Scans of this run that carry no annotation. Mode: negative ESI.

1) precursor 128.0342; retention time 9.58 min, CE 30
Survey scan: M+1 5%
58.769 <2> 67.706 <2> 75.144 <2> 95.004 <1> 128.034 <100>

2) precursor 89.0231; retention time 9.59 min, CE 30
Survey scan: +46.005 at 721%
79.994 <15> 86.962 <15> 89.023 <100>

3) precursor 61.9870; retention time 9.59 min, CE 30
61.987 <100>

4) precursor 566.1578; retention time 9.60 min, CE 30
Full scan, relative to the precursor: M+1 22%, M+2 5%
61.987 <100>

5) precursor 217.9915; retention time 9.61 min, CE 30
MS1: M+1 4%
71.012 <4> 115.002 <20> 133.013 <100>

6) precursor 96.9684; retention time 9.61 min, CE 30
78.958 <100> 96.968 <15>

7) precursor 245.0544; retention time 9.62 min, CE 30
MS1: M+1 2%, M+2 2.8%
61.987 <100> 217.453 <5>

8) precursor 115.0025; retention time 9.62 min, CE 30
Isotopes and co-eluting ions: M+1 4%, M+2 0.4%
71.013 <100> 115.002 <11>

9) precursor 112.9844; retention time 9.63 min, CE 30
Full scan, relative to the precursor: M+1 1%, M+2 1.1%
57.190 <100> 68.994 <84> 80.943 <97> 84.506 <95>

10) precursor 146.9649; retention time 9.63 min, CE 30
61.987 <100> 85.028 <7> 87.007 <10>

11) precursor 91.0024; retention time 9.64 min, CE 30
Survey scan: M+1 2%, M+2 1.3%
51.992 <95> 61.400 <85> 69.716 <100> 77.046 <93>

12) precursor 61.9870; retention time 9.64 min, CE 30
61.987 <100>

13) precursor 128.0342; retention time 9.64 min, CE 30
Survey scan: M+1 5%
62.437 <2> 66.669 <3> 128.034 <100>

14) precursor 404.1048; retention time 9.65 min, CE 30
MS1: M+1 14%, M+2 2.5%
61.987 <100>

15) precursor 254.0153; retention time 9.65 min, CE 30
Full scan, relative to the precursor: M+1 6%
61.987 <100> 213.953 <8> 213.977 <4>

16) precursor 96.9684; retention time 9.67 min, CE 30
78.958 <100> 96.968 <15>

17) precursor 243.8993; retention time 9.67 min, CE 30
61.987 <100> 197.906 <41> 243.899 <39>

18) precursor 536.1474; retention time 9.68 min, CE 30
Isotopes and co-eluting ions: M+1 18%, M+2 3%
61.987 <100>

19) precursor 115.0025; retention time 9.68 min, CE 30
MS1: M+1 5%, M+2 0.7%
63.706 <4> 71.013 <100> 85.811 <4> 95.274 <4> 103.366 <4> 115.002 <8>

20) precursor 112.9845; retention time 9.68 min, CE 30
54.943 <54> 68.795 <54> 68.994 <100>

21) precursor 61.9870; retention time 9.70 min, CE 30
61.987 <100>

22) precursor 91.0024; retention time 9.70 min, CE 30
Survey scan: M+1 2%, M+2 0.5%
73.448 <89> 77.571 <93> 79.707 <83> 80.560 <100>

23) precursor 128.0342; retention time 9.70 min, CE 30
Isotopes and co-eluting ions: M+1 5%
82.029 <1> 107.766 <2> 117.642 <2> 128.034 <100>

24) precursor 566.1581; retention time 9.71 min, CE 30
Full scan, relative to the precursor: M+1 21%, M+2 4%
61.987 <100> 217.554 <6>

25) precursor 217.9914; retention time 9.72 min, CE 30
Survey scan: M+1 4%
71.012 <4> 115.003 <20> 133.013 <100>

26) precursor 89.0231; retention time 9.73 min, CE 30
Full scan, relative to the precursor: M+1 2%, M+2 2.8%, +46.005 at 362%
59.013 <20> 69.203 <18> 71.649 <18> 89.023 <100>

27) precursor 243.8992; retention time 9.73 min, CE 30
61.987 <100> 197.906 <45> 243.899 <40>

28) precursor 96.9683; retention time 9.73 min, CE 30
78.958 <100> 96.968 <14>

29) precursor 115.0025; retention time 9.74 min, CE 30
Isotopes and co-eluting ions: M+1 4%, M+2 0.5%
54.151 <5> 56.146 <5> 61.148 <5> 63.841 <5> 66.647 <4> 71.013 <100>
115.002 <8>

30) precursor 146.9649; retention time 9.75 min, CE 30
61.987 <100> 85.028 <5> 87.008 <8>

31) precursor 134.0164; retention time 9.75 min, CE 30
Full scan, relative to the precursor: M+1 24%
51.916 <5> 71.013 <9> 72.016 <49> 116.006 <100> 134.017 <20>

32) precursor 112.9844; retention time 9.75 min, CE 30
58.060 <62> 62.032 <63> 66.981 <65> 68.995 <100>

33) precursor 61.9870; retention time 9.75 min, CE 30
61.987 <100>

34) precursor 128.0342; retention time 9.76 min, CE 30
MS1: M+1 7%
59.935 <2> 68.139 <2> 85.613 <2> 128.034 <100>

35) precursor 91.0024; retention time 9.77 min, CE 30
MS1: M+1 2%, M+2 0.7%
80.598 <100>

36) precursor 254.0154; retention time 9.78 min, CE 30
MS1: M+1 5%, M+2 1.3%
61.987 <100>

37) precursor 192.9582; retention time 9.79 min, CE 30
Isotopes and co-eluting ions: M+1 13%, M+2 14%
61.987 <100> 148.968 <6> 164.963 <82> 192.958 <12>

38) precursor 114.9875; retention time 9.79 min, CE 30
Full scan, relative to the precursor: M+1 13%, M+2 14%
70.998 <5> 86.993 <15> 102.988 <100>

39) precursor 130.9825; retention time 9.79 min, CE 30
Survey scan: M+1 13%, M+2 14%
56.543 <8> 87.974 <8> 102.988 <100> 110.171 <9>

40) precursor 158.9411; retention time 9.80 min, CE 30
70.998 <3> 86.993 <11> 102.988 <31> 114.988 <13> 130.983 <100>

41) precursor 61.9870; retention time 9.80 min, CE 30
61.987 <100>

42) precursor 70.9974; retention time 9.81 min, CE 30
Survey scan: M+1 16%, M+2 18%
50.003 <81> 53.605 <86> 61.288 <95> 63.183 <79> 66.930 <82> 69.034 <100>

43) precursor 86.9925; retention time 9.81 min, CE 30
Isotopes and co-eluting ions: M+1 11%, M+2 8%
50.147 <11> 51.666 <13> 74.993 <100> 84.772 <11>

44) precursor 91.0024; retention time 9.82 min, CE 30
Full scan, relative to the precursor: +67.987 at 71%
50.488 <83> 52.615 <81> 54.147 <89> 54.715 <100> 55.112 <86> 57.324 <99>
61.562 <95> 62.013 <80> 67.357 <84> 67.736 <81> 68.140 <84> 72.764 <82>
74.089 <74> 75.638 <91> 76.087 <79> 79.429 <93> 79.843 <78> 82.686 <79>
86.580 <85>

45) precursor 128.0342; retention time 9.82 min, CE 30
52.888 <3> 59.585 <3> 91.050 <3> 108.068 <3> 128.034 <100>

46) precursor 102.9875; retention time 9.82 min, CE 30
61.336 <8> 64.744 <9> 74.988 <14> 74.992 <100> 93.091 <8>

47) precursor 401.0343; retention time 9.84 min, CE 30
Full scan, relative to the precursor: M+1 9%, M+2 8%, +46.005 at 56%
210.986 <4> 220.970 <3> 280.992 <28> 299.002 <5> 311.058 <5> 355.029 <100>
401.034 <10>

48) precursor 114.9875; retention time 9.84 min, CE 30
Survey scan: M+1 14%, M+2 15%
70.998 <6> 86.993 <21> 102.988 <100>

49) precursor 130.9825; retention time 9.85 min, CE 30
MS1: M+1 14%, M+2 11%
60.251 <12> 88.703 <15> 90.492 <13> 102.186 <18> 102.988 <100> 106.846 <13>

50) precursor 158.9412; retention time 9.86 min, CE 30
70.998 <4> 86.993 <11> 102.988 <32> 114.988 <13> 130.983 <100>

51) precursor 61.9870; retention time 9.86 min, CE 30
61.987 <100>

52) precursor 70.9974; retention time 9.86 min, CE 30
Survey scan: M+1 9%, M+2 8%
52.726 <86> 53.055 <84> 53.174 <86> 54.803 <92> 55.165 <85> 55.317 <86>
56.014 <81> 56.237 <96> 57.010 <100> 58.687 <98> 58.766 <94> 59.508 <95>
59.872 <92> 60.066 <85> 60.467 <86> 63.696 <96> 66.802 <95> 67.133 <88>
67.253 <84> 67.929 <84> 68.043 <79>

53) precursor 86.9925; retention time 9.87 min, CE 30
50.040 <21> 55.031 <21> 74.992 <100> 80.026 <26>

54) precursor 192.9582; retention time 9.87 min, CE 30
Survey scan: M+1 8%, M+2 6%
61.987 <100> 148.968 <5> 164.963 <95> 192.958 <15>

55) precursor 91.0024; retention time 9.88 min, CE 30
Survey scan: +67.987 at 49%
51.499 <100> 53.985 <94> 67.526 <97>

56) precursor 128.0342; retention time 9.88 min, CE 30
121.488 <3> 128.034 <100>

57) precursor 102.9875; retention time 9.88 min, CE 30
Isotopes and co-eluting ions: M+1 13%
55.044 <18> 74.992 <100> 78.808 <17> 98.773 <19>

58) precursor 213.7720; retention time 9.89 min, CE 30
66.965 <100> 146.096 <82> 175.112 <73> 186.025 <80>

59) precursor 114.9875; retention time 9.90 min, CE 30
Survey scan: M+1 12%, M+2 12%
70.998 <6> 86.993 <21> 102.988 <100>

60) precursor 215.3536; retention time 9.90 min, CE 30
199.246 <38> 205.963 <100>

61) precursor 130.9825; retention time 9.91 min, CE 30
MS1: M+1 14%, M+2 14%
89.505 <12> 96.601 <13> 97.905 <15> 102.987 <100> 116.534 <17> 124.142 <15>

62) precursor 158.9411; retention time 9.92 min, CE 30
70.998 <3> 86.993 <11> 102.988 <32> 114.988 <12> 130.983 <100>

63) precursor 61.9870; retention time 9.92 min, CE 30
61.987 <100>

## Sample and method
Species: Arabidopsis thaliana
MS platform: Thermo Q Exactive HF hybrid Orbitrap
Material: plant tissue
Method: HILIC amide, negative mode
Project: Arabidopsis Nit1 knockout metabolomics
